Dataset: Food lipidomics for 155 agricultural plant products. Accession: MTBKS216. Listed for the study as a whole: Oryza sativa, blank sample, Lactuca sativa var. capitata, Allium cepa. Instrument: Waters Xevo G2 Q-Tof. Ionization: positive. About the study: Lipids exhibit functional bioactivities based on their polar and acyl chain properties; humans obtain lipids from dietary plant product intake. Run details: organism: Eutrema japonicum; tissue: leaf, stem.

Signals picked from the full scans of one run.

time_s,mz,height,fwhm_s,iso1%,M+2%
422,574.499,4.3e2,3,-,-
422,784.557,3.1e2,2,-,-
422,814.588,2.9e2,3,-,-
422,783.578,5.0e2,5,-,-
422,839.682,4.7e2,1,-,-
422,694.458,4.1e2,1,-,-
422,125.108,3.5e2,12,-,-
422,856.524,3.0e2,4,-,-
422,800.754,5.4e2,4,-,-
422,785.575,3.2e2,5,-,-
423,188.959,7.3e2,2,-,-
423,1440.979,6.0e2,5,-,-
423,869.654,3.9e2,1,-,-
423,783.562,3.1e2,6,-,-
423,855.522,9.8e2,3,-,-
423,139.121,4.7e2,7,-,-
423,766.652,8.6e2,4,-,-
423,748.618,5.4e2,3,-,-
423,634.613,5.2e2,4,-,-
423,596.483,5.2e2,4,49,-
423,183.151,4.9e2,4,-,-
424,594.482,8.1e2,8,-,-
424,757.557,6.6e2,9,-,-
424,722.654,6.2e2,3,-,-
424,1466.994,4.6e2,5,-,-
424,758.575,4.5e2,3,-,-
424,577.546,4.1e2,5,-,-
424,780.559,4.0e2,3,-,-
424,167.037,3.6e2,3,-,-
424,878.711,3.4e2,6,-,-
424,867.694,2.8e2,3,-,-
425,712.487,1.1e3,3,-,-
425,878.729,8.1e2,4,-,-
425,870.668,4.6e2,3,-,-
425,207.164,4.1e2,3,-,-
425,757.572,3.4e2,4,-,-
425,662.594,2.9e2,3,-,-
425,576.534,1.2e3,4,-,-
425,888.748,7.8e2,5,-,-
426,980.801,1.0e3,4,57,-
426,392.286,6.9e2,3,-,-
426,894.543,4.3e2,11,-,-
426,715.455,3.9e2,5,-,-
426,128.103,3.2e2,4,-,-
426,888.770,7.0e2,4,-,-
426,953.573,4.5e2,4,-,-
427,789.458,6.0e2,3,-,-
427,599.505,4.6e2,10,-,-
427,171.153,3.8e2,5,-,-
427,151.127,2.9e2,3,-,-
427,812.655,1.1e3,3,-,-
427,711.464,7.4e2,3,-,-
428,715.513,6.8e2,6,-,-
428,768.665,5.9e2,5,-,-
428,859.526,3.9e2,2,-,-
428,788.463,3.6e2,3,-,-
428,188.956,6.5e2,11,-,-
428,784.573,3.3e2,4,-,-
428,857.550,2.9e2,7,-,-
429,978.771,6.9e2,9,-,-
429,769.648,4.0e2,4,-,-
429,697.483,3.7e2,7,-,-
429,889.741,3.4e2,8,-,-
430,935.762,1.1e3,8,-,-
430,891.886,1.0e3,4,-,-
430,874.707,8.0e2,5,-,-
430,964.771,5.6e2,10,-,-
430,891.085,4.3e2,7,-,-
430,749.631,3.7e2,5,-,-
431,1008.820,1.2e3,7,-,-
431,920.794,8.0e2,9,-,-
431,975.786,5.4e2,7,-,-
431,891.493,5.3e2,6,-,-
431,813.578,4.9e2,6,-,-
431,984.780,4.5e2,4,-,-
431,167.037,3.9e2,6,-,-
433,689.497,7.7e2,11,-,-
433,965.774,7.0e2,7,-,-
433,171.148,5.5e2,12,-,-
433,1004.796,5.4e2,10,-,-
433,671.460,5.2e2,8,-,-
433,190.955,4.9e2,8,-,-
433,784.594,3.7e2,13,-,-
434,698.662,5.7e2,9,-,-
434,992.813,4.3e2,8,-,-
435,667.582,7.0e2,4,-,-
435,914.775,3.1e2,3,-,-
436,693.457,5.8e2,8,-,-
436,279.156,4.0e2,4,-,-
437,594.471,7.3e2,6,-,-
437,780.543,3.4e2,6,-,-
437,894.662,3.2e2,2,-,-
437,666.585,1.3e3,5,-,-
437,693.449,9.1e2,20,-,-
437,883.749,7.0e2,5,-,-
437,155.116,5.4e2,3,-,-
437,970.812,4.1e2,4,-,-
437,129.102,3.3e2,15,-,-
437,156.139,3.1e2,6,-,-
437,782.554,8.5e2,2,-,-
